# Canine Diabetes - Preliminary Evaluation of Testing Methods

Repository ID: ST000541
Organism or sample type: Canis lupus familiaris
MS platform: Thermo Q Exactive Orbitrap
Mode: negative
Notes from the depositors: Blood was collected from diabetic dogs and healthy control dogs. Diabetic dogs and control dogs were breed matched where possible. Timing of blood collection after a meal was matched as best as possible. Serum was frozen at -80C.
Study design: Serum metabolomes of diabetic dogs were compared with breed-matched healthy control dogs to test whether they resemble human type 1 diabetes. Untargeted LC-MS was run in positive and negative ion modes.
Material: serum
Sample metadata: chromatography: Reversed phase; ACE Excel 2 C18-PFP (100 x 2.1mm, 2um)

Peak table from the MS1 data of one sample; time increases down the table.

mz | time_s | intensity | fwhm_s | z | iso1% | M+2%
153.0193 | 433 | 8.8e4 | 2 | - | - | -
219.0873 | 434 | 2.7e5 | 2 | 1 | 10 | -
157.0506 | 434 | 9.6e4 | 2 | - | - | -
285.0049 | 434 | 5.4e5 | 2 | 1 | 11 | 5
274.9762 | 434 | 1.4e5 | 2 | - | - | -
352.9922 | 434 | 1.0e5 | 2 | - | - | -
261.0073 | 434 | 2.3e5 | 3 | 1 | 10 | 8
346.9753 | 434 | 1.2e5 | 2 | 1 | 14 | -
137.0599 | 434 | 1.1e5 | 2 | - | - | -
328.9946 | 434 | 9.4e4 | 2 | - | - | -
144.0666 | 434 | 7.4e4 | 4 | - | - | -
125.8999 | 435 | 1.4e5 | 12 | - | - | -
136.8628 | 435 | 5.1e5 | 9 | - | - | -
114.9362 | 435 | 8.4e4 | 16 | - | - | -
123.9021 | 435 | 2.4e5 | 14 | - | - | -
248.0961 | 435 | 8.6e4 | 2 | 1 | 20 | -
215.9971 | 435 | 7.7e4 | 3 | - | - | -
232.9760 | 436 | 1.4e5 | 3 | - | - | -
190.0543 | 436 | 3.7e5 | 2 | 1 | 13 | 6
324.0724 | 436 | 1.0e5 | 2 | - | - | -
230.9967 | 437 | 8.0e4 | 3 | - | - | -
171.0122 | 437 | 7.4e4 | 3 | - | - | -
99.0449 | 439 | 1.8e5 | 2 | - | - | -
187.0612 | 439 | 1.2e5 | 2 | - | - | -
143.0350 | 439 | 1.1e5 | 2 | - | - | -
143.0713 | 439 | 1.0e5 | 2 | - | - | -
128.0354 | 440 | 7.9e4 | 6 | - | - | -
238.0179 | 440 | 3.5e5 | 2 | 1 | 12 | -
281.1119 | 440 | 1.4e5 | 2 | 1 | 14 | -
92.0250 | 441 | 1.5e5 | 3 | - | - | -
231.9920 | 441 | 7.9e4 | 2 | - | - | -
90.9923 | 441 | 7.5e4 | 1 | - | - | -
136.0517 | 441 | 1.4e5 | 87 | - | - | -
140.0466 | 441 | 9.6e4 | 92 | - | - | -
92.0250 | 442 | 1.5e5 | 22 | - | - | -
92.0066 | 442 | 2.0e5 | 22 | - | - | -
164.9569 | 442 | 1.0e5 | 89 | - | - | -
125.0245 | 443 | 1.2e5 | 2 | - | - | -
240.9788 | 443 | 9.9e4 | 4 | - | - | -
310.9312 | 443 | 8.9e4 | 65 | - | - | -
212.0023 | 443 | 4.2e5 | 4 | 1 | 9 | -
277.0022 | 443 | 3.4e5 | 2 | 1 | 10 | -
324.0724 | 443 | 1.5e5 | 2 | 1 | 16 | -
211.0612 | 444 | 1.6e5 | 3 | - | - | -
365.1353 | 445 | 1.2e5 | 2 | 1 | 27 | -
306.0053 | 445 | 2.6e5 | 2 | 1 | 14 | -
164.9474 | 445 | 1.9e5 | 2 | - | - | -
208.9373 | 445 | 7.9e4 | 2 | - | - | -
295.9763 | 445 | 7.4e4 | 2 | - | - | -
164.8361 | 445 | 2.8e5 | 3 | - | - | -
226.9179 | 445 | 8.8e4 | 2 | - | - | -
274.1449 | 445 | 8.4e4 | 2 | - | - | -
98.9556 | 445 | 8.1e4 | 2 | - | - | -
190.0544 | 446 | 1.6e5 | 2 | - | - | -
230.9967 | 446 | 1.5e5 | 3 | 1 | 8 | -
227.1037 | 446 | 1.2e5 | 2 | - | - | -
251.1035 | 446 | 1.1e5 | 2 | - | - | -
197.0431 | 446 | 4.9e5 | 5 | 1 | 7 | -
259.0134 | 446 | 1.7e5 | 5 | 1 | 12 | -
187.0142 | 446 | 1.0e5 | 5 | - | - | -
202.0873 | 446 | 3.8e5 | 2 | 1 | 16 | 4
109.0407 | 446 | 1.9e5 | 100 | - | - | -
246.0770 | 446 | 3.8e5 | 2 | 1 | 15 | -
332.1502 | 446 | 2.2e5 | 2 | 1 | 23 | -
403.1663 | 446 | 2.1e5 | 1 | 1 | 28 | -
110.0247 | 446 | 1.6e5 | 4 | - | - | -
110.0359 | 446 | 8.6e4 | 103 | - | - | -
186.0772 | 446 | 8.0e4 | 5 | - | - | -
189.1131 | 446 | 7.6e4 | 3 | - | - | -
151.0400 | 447 | 4.3e5 | 2 | - | - | -
203.9971 | 447 | 2.5e5 | 3 | 1 | 7 | -
208.0616 | 447 | 1.5e5 | 2 | - | - | -
221.0930 | 448 | 8.5e4 | 2 | - | - | -
247.0280 | 448 | 1.2e5 | 2 | - | - | -
299.0706 | 448 | 2.9e5 | 2 | 1 | 14 | -
311.0085 | 448 | 2.8e5 | 2 | 1 | 12 | 7
239.0093 | 448 | 2.5e5 | 2 | - | - | -
385.0904 | 448 | 1.8e5 | 1 | 1 | 18 | -
317.0253 | 448 | 1.7e5 | 2 | 1 | 14 | -
293.0280 | 448 | 1.0e5 | 2 | - | - | -
163.0404 | 448 | 9.8e4 | 2 | - | - | -
135.0450 | 448 | 9.0e4 | 2 | - | - | -
241.0062 | 448 | 7.8e4 | 2 | - | - | -
266.0279 | 448 | 7.5e4 | 1 | - | - | -
230.1032 | 449 | 2.8e5 | 2 | 1 | 10 | -
264.9845 | 449 | 1.6e5 | 2 | - | - | -
167.0385 | 449 | 1.2e5 | 3 | - | - | -
202.1084 | 449 | 1.0e5 | 2 | - | - | -
214.0546 | 449 | 1.3e5 | 2 | 1 | 16 | -
366.1220 | 450 | 7.8e4 | 2 | - | - | -
242.9433 | 450 | 4.3e5 | 78 | 1 | 6 | -
146.9386 | 450 | 2.8e5 | 79 | - | - | -
304.9141 | 450 | 1.2e5 | 66 | - | - | -
279.0984 | 450 | 1.4e5 | 2 | 1 | 15 | -
190.9284 | 451 | 4.2e5 | 79 | - | - | -
295.0911 | 451 | 1.6e5 | 2 | 1 | 12 | -
248.9603 | 451 | 1.4e5 | 57 | - | - | -
411.1268 | 452 | 1.9e5 | 2 | 1 | 18 | -
216.0665 | 452 | 1.1e5 | 2 | - | - | -
180.8996 | 452 | 8.2e4 | 63 | - | - | -
